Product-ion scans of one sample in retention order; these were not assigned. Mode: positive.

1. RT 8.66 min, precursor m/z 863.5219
863.5258  100
405.3099  4
549.3245  4
602.3162  4
543.3331  4
344.4137  4
320.1860  4
229.1441  4
601.3487  4
523.2768  4
260.1499  4
521.2605  4
473.2179  3
861.5716  3
525.3110  3
549.2984  3
239.0699  3
186.0632  3
155.1046  3
419.1748  3
859.5261  3
317.2007  3
845.5652  3
111.1185  3
237.1431  3
229.2135  3
664.3563  3
391.3134  3

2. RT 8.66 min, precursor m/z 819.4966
819.4936  100
365.1348  18
481.2685  10
479.2555  7
184.0753  5
199.0982  4
817.5583  4
229.2090  3
588.3430  3
177.1081  3
667.9900  3
231.1096  3
355.2835  3
458.3067  3
451.3350  3
141.1621  3
206.1418  3
280.9536  3
568.3224  3
151.1105  3
206.0472  3
244.1570  3
183.9989  3
363.1096  3
613.4261  3
786.4810  3
328.2385  3
412.0175  3

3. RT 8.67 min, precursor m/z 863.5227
863.5235  100
177.1202  4
601.3043  4
549.3055  3
215.1383  3
540.5256  3
306.8566  3
861.5626  3
171.0980  3
523.2877  3
207.1322  3
136.0846  2
353.7828  2
861.4675  2
493.2394  2
338.0996  2
441.1762  2
315.0970  2
166.0881  2
327.0825  2
653.3765  2
549.2770  2
198.0430  2
849.6274  2
860.5983  2
771.5221  2
664.3409  2
700.6938  2

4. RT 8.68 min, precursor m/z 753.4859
753.4836  100
184.0717  19
435.2077  15
751.5108  12
445.3079  8
337.1023  7
436.2131  5
149.0678  5
367.1127  5
283.2313  5
333.3039  5
653.6053  5
401.2834  5
481.2770  5
483.3804  5
131.0874  4
281.2505  4
323.0809  4
409.2895  4
125.0938  4
215.1303  4
740.4615  4
709.5181  4
119.1024  4
303.2207  4
732.5038  4
191.1079  4
490.3441  4

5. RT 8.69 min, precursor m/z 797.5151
797.5159  100
481.2755  24
483.3783  14
484.3848  13
337.1026  10
184.0742  8
482.2755  7
401.2876  7
445.3090  6
795.5355  6
323.0815  5
269.1357  4
795.4897  4
411.1410  4
396.3782  3
217.1022  3
367.1072  3
383.2745  3
776.5346  3
123.1178  3
183.2200  3
393.3595  3
305.0673  3
357.2596  3
483.3327  3
602.3032  3
463.2761  3
482.3759  3

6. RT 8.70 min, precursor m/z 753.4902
753.4901  100
184.0736  20
445.3141  18
323.0839  12
401.2884  8
367.1207  8
127.1546  5
337.1095  5
357.2623  5
365.1368  5
631.4373  5
751.5662  5
437.2211  5
570.4441  5
186.1100  5
616.4197  5
527.2695  5
277.2256  4
751.5212  4
103.0520  4
149.0710  4
155.0098  4
161.1044  4
552.4749  4
379.2822  4
121.0988  4
123.0363  4
553.4623  4

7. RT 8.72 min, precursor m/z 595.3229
262.9930  100
180.9893  46
319.0551  21
234.9982  16
99.0072  11
263.9987  10
219.0050  10
237.0571  8
449.1903  8
399.3581  7
393.1300  7
198.9996  6
155.0697  6
579.3307  6
134.9863  6
244.9823  6
375.1163  5
281.0064  5
381.3539  5
275.0665  5
191.0049  5
203.1210  5
162.9775  4
283.1725  4
296.9989  4
337.0655  4
337.1032  4
101.0269  3

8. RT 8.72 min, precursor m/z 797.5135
797.5123  100
481.2813  12
337.0993  10
445.3090  7
482.2880  6
483.3808  6
184.0693  5
323.0827  5
189.1160  5
411.1435  5
401.2963  4
482.2574  4
367.1015  4
365.1355  3
455.3480  3
496.3634  3
795.5801  3
484.3762  3
235.1576  3
621.3201  3
137.1292  3
395.3714  3
188.1014  3
338.1107  3
173.0797  3
117.0885  3
229.1393  3
795.5055  3

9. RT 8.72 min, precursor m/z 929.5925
929.5885  100
617.3043  97
618.3078  33
177.1125  17
221.1406  12
601.3452  10
619.3186  10
229.2141  9
908.6135  9
654.6381  8
433.2147  8
404.8408  7
218.1264  7
245.1830  7
414.0936  7
337.1053  7
113.1367  6
135.1155  6
469.5583  6
613.4118  6
617.6555  6
133.0820  6
592.3185  6
178.1077  6
389.1696  6
291.2289  5
311.2221  5
483.3513  5

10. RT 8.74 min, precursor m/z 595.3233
180.9882  100
262.9950  52
198.9972  20
319.0540  18
99.0085  16
244.9825  15
337.0673  13
593.3586  12
89.0201  11
593.4001  10
353.0590  9
305.2502  9
219.0022  8
283.2629  8
276.2040  8
162.9740  8
317.2115  7
592.3798  7
449.1797  7
592.3237  7
103.0340  7
191.0148  7
155.0495  7
282.1440  7
155.0683  7
419.7091  7
375.1167  6
187.0836  6

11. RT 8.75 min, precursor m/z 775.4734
775.4667  100
184.0712  23
771.5085  6
435.2152  5
773.4117  5
771.5515  5
247.2029  4
151.0376  4
545.3526  4
337.1030  4
178.1111  4
773.4871  4
302.2155  4
519.0811  4
140.0658  4
533.2040  4
459.2873  3
175.0726  3
357.1565  3
164.9149  3
366.1512  3
371.2444  3
437.3078  3
573.4196  3
158.9648  3
348.2234  3
178.1329  3
137.1149  3

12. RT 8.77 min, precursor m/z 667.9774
365.1357  100
175.1341  97
117.0910  89
325.1977  69
233.1709  64
665.4307  60
157.1198  50
389.2541  48
366.1374  47
291.2176  41
447.2910  41
666.4340  39
244.1642  39
563.3779  30
326.1982  27
115.0769  26
186.1257  25
551.3121  22
500.3844  21
177.1145  19
176.1312  19
466.3470  19
505.3384  18
97.0662  17
463.3271  17
652.6284  17
349.2542  16
215.1403  16

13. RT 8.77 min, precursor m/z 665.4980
365.1356  100
175.1311  76
233.1734  73
117.0899  64
325.1974  60
215.1423  37
291.2152  35
349.2603  28
447.2877  27
115.0769  25
500.3765  20
186.1255  19
663.4521  18
99.0805  16
621.4152  16
367.2663  16
523.4732  15
662.4501  14
337.1053  14
368.2751  14
366.1328  13
465.3398  13
157.0994  13
251.1859  12
390.2579  12
563.3766  11
177.0921  11
177.1512  11

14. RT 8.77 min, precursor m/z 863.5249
551.3164  100
863.5186  30
552.3207  29
553.3299  3
133.0866  2
227.1262  2
549.3024  2

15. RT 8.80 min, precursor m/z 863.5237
551.3185  100
552.3205  28
863.5184  22
553.3204  4

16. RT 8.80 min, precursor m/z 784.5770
184.0721  100
309.2770  57
551.3167  13
784.5710  9
133.0833  7
310.2789  6
317.2484  5
177.1126  5
185.0818  5
601.5149  5
782.4908  5
442.2964  5
591.5569  5
401.2025  4
585.4482  4
467.3577  4
189.1127  4
531.7200  4
217.2009  4
337.1012  4
353.2151  4
263.2407  4
353.2961  4
201.1370  4
277.2194  4
454.3486  4
724.4997  4
781.5177  4

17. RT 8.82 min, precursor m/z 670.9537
670.9532  100
233.1721  23
447.2865  20
175.1317  20
389.2576  18
291.2179  17
365.1338  16
283.2614  13
448.2871  12
313.2023  12
505.3334  12
563.3759  11
163.0743  10
325.1941  10
621.4246  9
206.1304  9
157.0991  8
551.3118  8
332.2066  8
244.1556  8
668.9694  7
176.1345  7
603.4261  7
390.2563  7
622.4390  7
367.1373  7
135.1051  7
186.1222  6

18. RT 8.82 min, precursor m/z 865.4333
551.3198  100
863.5222  27
552.3212  23
553.3258  4
121.1011  3
863.6706  2

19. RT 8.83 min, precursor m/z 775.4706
775.4705  100
184.0743  6
300.2908  5
773.5080  5
365.1288  5
435.2257  5
138.0940  4
597.5338  4
279.2317  4
589.5118  3
773.6494  3
278.2463  3
537.3679  3
373.3385  3
560.4961  3
175.1437  3
177.1095  3
386.2643  3
543.3365  3
313.2038  3
317.2166  3
84.0865  3
185.9905  3
351.2388  3
375.1507  2
596.5291  2
149.1380  2
197.1300  2

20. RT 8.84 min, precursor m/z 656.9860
117.0910  100
175.1335  78
233.1768  77
655.4438  76
643.4448  67
309.2183  63
365.0829  58
327.2029  54
367.2743  42
130.0968  39
143.1001  39
81.0741  38
133.0905  38
616.4370  37
655.3540  37
561.3552  36
186.1227  35
369.2959  34
379.1008  34
318.8447  33
556.3062  33
639.4323  32
245.1526  31
305.2117  31
371.2492  31
553.3030  31
338.2410  31
407.3026  31

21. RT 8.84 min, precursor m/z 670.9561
670.9573  100
365.1340  24
389.2466  19
233.1746  16
447.2873  15
117.0890  13
157.1204  13
291.2156  12
186.1233  12
621.4067  11
175.1297  10
313.1941  10
668.4846  10
667.9769  10
505.3450  9
331.2264  9
545.3659  9
622.4180  8
251.1844  8
325.1997  8
283.2613  7
391.2620  7
215.1504  7
133.0858  6
411.2676  6
563.3662  6
651.6242  6
87.0451  6

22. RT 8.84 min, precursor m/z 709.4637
365.1350  100
709.4604  89
184.0731  33
366.1355  29
401.2863  14
185.0749  11
121.1013  9
323.0876  8
367.1134  8
707.4808  7
186.0764  7
706.9508  7
566.5487  6
365.3786  6
358.2673  6
359.1957  6
310.2821  5
133.0820  5
510.4185  5
244.1039  5
489.3562  5
707.2667  5
175.1455  5
551.2932  5
164.0126  5
249.1034  5
313.2275  5
221.1527  5

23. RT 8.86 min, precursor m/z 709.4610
709.4611  100
365.1363  65
184.0708  15
366.1407  15
357.2604  12
707.5190  11
185.0807  10
337.1026  7
706.3889  7
401.2822  7
323.0858  6
707.4579  6
445.3337  6
707.3864  5
279.0579  5
368.1437  5
383.2715  4
566.5527  4
127.0393  4
463.2406  4
358.2628  4
325.1995  4
481.2519  4
705.4697  4
367.1080  4
339.2169  4
419.2129  3
647.2836  3

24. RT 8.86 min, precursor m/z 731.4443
731.4406  100
184.0715  14
252.2068  5
729.5016  4
337.1031  4
293.2112  4
544.5060  4
226.9480  4
729.4563  4
687.5321  3
503.3318  3
542.3435  3
589.5715  3
175.1397  3
170.0855  3
727.5633  3
253.1401  3
105.0342  3
189.1921  3
727.5096  3
343.0069  3
419.3138  3
295.1953  2
303.2231  2
427.1772  2
308.1591  2
177.0638  2
279.2441  2

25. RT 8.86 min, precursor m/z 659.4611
657.4531  100
659.4568  15
643.4514  8
657.6100  4
157.1208  3
657.3414  3
503.2925  3
135.0813  3
656.4899  3
117.0887  3
175.1339  2
275.1007  2
271.1512  2

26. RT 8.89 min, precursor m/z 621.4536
619.4462  100
619.3430  46
277.2138  45
551.3180  45
309.2742  42
293.2109  37
161.1322  34
366.1404  30
261.1693  28
295.2234  28
285.0308  27
365.1359  26
486.3345  25
521.2751  25
203.1234  24
560.8107  24
135.1267  24
206.1338  24
405.2513  24
456.3983  23
145.0938  23
85.1022  22
492.2701  22
195.1347  21
315.2781  21
239.2444  20
475.2999  20
244.1674  20

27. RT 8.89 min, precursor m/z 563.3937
207.1342  100
165.0858  48
207.0972  35
251.1288  34
325.1964  29
249.1468  22
561.3243  22
561.3597  16
239.0550  14
267.1565  14
208.1340  13
215.1349  11
211.0580  11
153.1277  10
252.1206  10
168.0776  9
141.0953  9
167.0697  9
293.1296  9
237.0769  9
461.2498  9
335.2125  8
195.0647  8
217.1687  8
548.3477  8
317.2161  8
560.4397  8
155.1047  8

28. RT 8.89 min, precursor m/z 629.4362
629.4345  100
335.2180  97
626.4153  29
337.2301  28
336.2243  28
317.2078  25
149.0621  24
277.2101  19
333.2081  18
627.4362  18
353.2284  17
383.2809  16
626.9000  15
135.1202  15
191.0695  13
214.1321  13
615.4379  10
203.1745  10
209.0134  10
283.1651  10
613.4757  10
164.9191  10
188.1548  10
163.0434  9
175.1129  9
337.0970  9
384.2158  9
293.2101  9

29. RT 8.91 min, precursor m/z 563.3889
207.1343  100
309.2744  37
251.1245  25
310.2813  15
207.0980  12
208.1414  11
560.4106  9
215.1260  8
195.1016  8
267.1534  8
335.2292  7
251.0857  6
249.1437  5
211.0951  5
125.0599  5
206.1422  5
269.0762  5
185.1581  5
124.0527  5
168.0541  4
208.1017  4
285.2604  4
332.2312  4
311.2746  4
220.0697  4
151.1460  4
225.1406  4
561.4178  4

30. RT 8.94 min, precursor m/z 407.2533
136.9992  100
164.9928  88
283.2656  24
183.0014  16
193.0608  15
118.9881  14
133.0996  11
138.0070  8
405.2788  7
165.9961  6
166.0204  6
221.0627  6
139.0149  6
165.0226  5
59.9324  5
250.2138  5
119.0494  5
136.1203  5
239.0756  5
146.9779  4
227.1731  4
349.1597  4
275.2279  4
167.0109  4
331.2087  4

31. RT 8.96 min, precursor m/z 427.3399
427.3398  100
157.1040  14
105.0694  13
91.0529  13
133.0990  11
125.1269  10
187.1459  9
210.1501  9
227.1768  8
169.1010  8
93.0726  8
351.2943  8
189.1607  8
119.0810  7
181.0952  7
120.0790  7
229.1922  7
191.1779  7
408.3484  7
205.2089  6
393.3434  6
143.0848  6
145.1052  6
121.1008  6
137.1302  6
145.0924  6
195.1814  6
242.1545  6

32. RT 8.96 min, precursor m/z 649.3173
337.1027  100
649.3194  32
309.2827  15
313.0220  7
314.0212  7
338.1068  7
357.1949  6
595.2715  5
593.2496  5
549.2619  4
331.0337  4
223.0185  4
301.2103  3
519.1804  3
185.1310  3
241.0278  3
286.0207  3
133.0857  3
295.0018  3
195.0564  3
211.1493  2
268.0125  2
319.1580  2
150.1373  2
267.0045  2
310.2758  2
647.4794  2
594.2606  2

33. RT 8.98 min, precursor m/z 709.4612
709.4611  100
365.1351  39
707.3948  21
706.3796  17
357.2641  11
184.0709  11
705.3721  9
401.2816  7
366.1362  6
337.1039  5
323.0868  5
437.2218  5
706.4453  3
195.1233  3
279.0600  3
313.2330  3
651.3372  3
526.4426  3
325.1954  3
438.2238  2
185.0735  2
604.3218  2
481.2784  2
115.0763  2
706.2773  2
463.2509  2
358.2690  2
484.3822  2

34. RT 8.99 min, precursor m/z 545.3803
251.0541  100
269.0645  51
223.0597  45
151.0749  41
252.0576  26
195.0645  14
251.1290  14
247.1285  11
197.0771  10
227.0887  10
185.0049  10
224.0603  9
270.0688  9
241.0678  8
335.2192  6
283.2672  6
199.0230  5
123.0053  5
209.0741  5
325.1252  5
542.3339  5
381.1849  5
141.0147  5
338.1277  5
337.1018  5
297.1317  5
165.1007  4
336.2150  4

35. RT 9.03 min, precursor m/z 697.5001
175.1333  100
117.0914  89
233.1765  81
291.2151  78
423.1246  75
215.1445  57
447.2930  55
367.0627  46
186.1240  46
697.4909  45
505.3276  44
389.2522  39
157.1214  36
166.0991  33
176.1355  32
479.1913  31
292.2127  30
137.1048  29
273.1786  29
367.2779  28
115.0736  28
407.2916  28
337.2732  28
695.4704  27
166.1257  27
309.2781  27
679.4539  27
679.4974  25

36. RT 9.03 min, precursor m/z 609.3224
327.2252  100
309.2780  57
609.3237  54
553.2656  20
497.1949  19
310.2816  14
328.2324  14
395.3704  12
507.2546  10
171.1126  7
479.2567  7
414.3798  6
480.2644  5
607.4026  5
396.3637  5
481.2595  5
89.0615  5
317.2090  5
479.1882  5
187.1473  5
405.1934  4
311.2850  4
423.1250  4
451.2070  4
121.1019  4
321.1225  4
307.2360  4
408.2000  4

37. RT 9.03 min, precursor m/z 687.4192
687.4202  100
685.4708  13
327.2271  5
447.2925  4
277.1754  4
157.1244  4
317.2002  4
351.0724  4
353.2299  3
175.1429  3
549.4833  3
233.1739  3
337.2390  3
477.2394  3
282.2807  3
391.2409  2
165.1257  2
323.0735  2
339.2970  2
373.2320  2
531.4148  2
453.2641  2
276.0587  2
331.2055  2
277.0685  2
313.2539  2
337.2674  2
354.0568  2

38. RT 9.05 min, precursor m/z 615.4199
615.4193  100
613.4230  35
309.2772  5
371.2614  5
213.0655  5
142.9354  4
153.0906  4
319.2275  4
261.1295  4
249.0030  4
595.5482  4
223.1227  4
459.2717  4
246.1318  4
167.0303  4
595.4681  4
301.1792  4
335.2268  4
437.2999  4
444.1386  4
211.0190  4
321.1929  4
133.1051  4
371.2145  4
221.1195  3
203.1790  3
191.1760  3
247.1701  3

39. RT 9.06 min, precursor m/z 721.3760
721.3776  100
184.0742  14
665.3104  13
719.4985  12
533.3131  9
195.1120  8
524.2540  7
284.0115  7
719.4536  7
621.3287  6
654.5147  6
481.3575  6
315.0396  6
337.1088  6
542.4894  5
701.5139  5
367.0671  5
167.1009  5
459.3396  5
99.0450  5
347.1024  5
679.4471  5
649.3858  5
193.1589  5
291.2282  5
423.2101  5
577.9271  5
371.2382  4

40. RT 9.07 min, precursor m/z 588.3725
237.0022  100
209.0070  57
255.0125  38
190.9966  18
165.0196  9
311.0709  7
238.0058  7
227.0178  4
210.0113  4
239.0068  3
256.0239  3
113.0615  2
257.0198  2

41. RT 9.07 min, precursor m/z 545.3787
251.0533  100
269.0638  60
195.0624  33
151.0760  22
335.2185  18
223.0608  16
337.1008  13
325.1257  12
197.0793  9
171.0276  9
227.0956  9
485.3514  7
199.0211  7
228.0947  7
545.3756  6
287.0761  6
141.0507  6
97.0607  6
196.0643  6
283.1530  5
542.3483  5
193.0492  5
543.3936  5
109.0985  5
252.0477  5
253.0585  5
194.1625  5
219.1287  4

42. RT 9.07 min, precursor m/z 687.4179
687.4146  100
685.4586  20
351.0670  10
327.2230  9
373.2665  6
335.2222  6
621.4358  5
233.1755  5
164.0069  5
355.0671  5
177.1188  4
549.4937  4
352.0683  4
409.2536  4
228.1345  4
313.1997  4
495.2501  4
631.2830  4
564.3726  4
217.1744  3
545.3568  3
611.3165  3
119.0946  3
221.1823  3
271.1662  3
515.4137  3
337.0223  3
173.0921  3

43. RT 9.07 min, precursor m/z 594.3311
537.2644  100
594.3290  59
538.2723  33
481.2001  25
425.2090  18
317.2064  13
463.1926  12
493.2780  10
520.2628  10
153.1264  10
164.9188  10
464.2229  9
592.3187  8
591.3835  8
591.3038  8
297.2812  8
199.1380  8
419.1957  8
245.1852  7
179.0003  7
131.0873  7
135.0433  7
437.2127  7
237.1148  7
127.0737  7
133.0858  6
139.1087  6
147.0803  6

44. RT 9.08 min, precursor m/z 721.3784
721.3706  100
184.0746  16
337.1015  12
577.5152  10
177.1103  10
133.0802  8
719.4335  8
362.2706  7
719.4874  7
447.1335  7
579.5280  7
718.4907  7
332.2060  7
665.3121  7
666.3102  7
533.3110  6
185.1336  6
365.1374  6
719.4014  6
677.3854  6
621.3129  6
190.1027  6
718.4605  6
265.1383  6
199.0967  5
679.4766  5
290.1080  5
212.0049  5

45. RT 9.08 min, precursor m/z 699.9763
699.9738  100
184.0735  48
233.1732  42
367.0626  37
425.1389  37
447.2899  32
117.0920  30
505.3326  29
351.0697  29
687.4760  27
369.0804  25
481.1990  25
621.4146  25
339.2854  23
273.1868  22
423.1241  22
479.1935  20
622.4128  20
175.1291  19
697.5029  18
545.3656  18
697.0083  17
215.1468  16
697.4781  16
371.2427  16
563.3800  14
337.0986  14
503.3129  14

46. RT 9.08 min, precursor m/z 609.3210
609.3240  100
553.2625  55
479.2565  51
327.2219  29
309.2801  28
497.2089  24
317.2047  21
607.4509  21
480.2579  19
607.4194  16
337.1096  14
407.2027  13
310.2825  12
507.2523  11
395.3626  10
413.3789  10
365.1289  9
133.0786  9
117.0695  9
264.2687  9
541.2716  9
283.2418  9
253.2750  8
145.0472  8
395.3072  8
178.9910  8
321.1179  8
162.1351  8

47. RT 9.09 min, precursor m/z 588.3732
237.0022  100
209.0073  36
255.0112  31
190.9977  20
227.0174  8
165.0198  8
312.0758  5
113.0611  5
311.0746  4
271.0071  4
328.2281  4
173.0931  3
585.4035  3
283.1541  3
357.2305  3
238.0074  3
405.1083  3
191.0669  3
199.1280  3
209.1356  2
304.0126  2
416.3397  2
123.0813  2
406.1629  2
199.0223  2
254.2462  2
376.1801  2
105.0310  2

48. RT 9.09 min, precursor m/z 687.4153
687.4195  100
685.4706  33
351.0698  18
327.2199  11
117.0919  11
297.2774  10
233.1692  7
337.1024  7
389.2431  6
227.1264  6
549.4873  6
319.1783  5
187.1163  5
317.2141  5
571.3941  5
526.4534  4
601.3963  4
175.1396  4
298.2767  4
255.1524  4
505.3279  4
235.1778  4
176.1331  4
447.3061  4
449.2283  4
331.2095  4
165.0637  4
408.2065  4

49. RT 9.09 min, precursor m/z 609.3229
609.3188  100
327.2230  57
553.2565  47
309.2788  40
497.1896  23
337.1023  18
328.2259  15
413.3772  15
317.2143  13
607.4232  12
159.1159  10
553.4444  10
479.2619  9
250.1525  8
265.2497  8
589.3809  8
295.2415  8
365.1313  7
554.2703  7
211.0893  7
334.1957  7
367.0616  7
147.1136  7
167.0840  7
381.2875  7
507.2538  7
535.2792  7
277.2068  7

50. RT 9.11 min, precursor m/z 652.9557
337.1034  100
338.1089  29
651.3337  16
203.1238  4
339.1089  4
319.2055  4
650.3172  3
115.0763  3
233.1724  3
649.3173  3
649.2446  2
651.2591  2
145.0815  2
649.5081  2
117.0908  2
273.1777  2
371.2317  2

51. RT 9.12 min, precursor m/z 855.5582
855.5593  100
853.4662  23
149.0971  21
853.5573  17
852.4852  17
327.2152  16
853.5921  15
184.0674  13
293.2087  13
283.1749  11
409.3479  11
307.0723  11
175.1122  11
321.2020  10
491.3098  10
377.1824  10
409.2336  10
343.2005  10
411.2711  10
413.6860  10
438.3126  10
853.3656  10
227.1678  10
337.2291  10
555.3342  9
641.4765  9
317.7017  9
365.1183  9

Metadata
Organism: Homo sapiens
MS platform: maXis
Study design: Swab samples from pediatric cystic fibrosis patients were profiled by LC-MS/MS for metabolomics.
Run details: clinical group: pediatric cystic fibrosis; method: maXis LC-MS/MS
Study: Pediatric CF samples
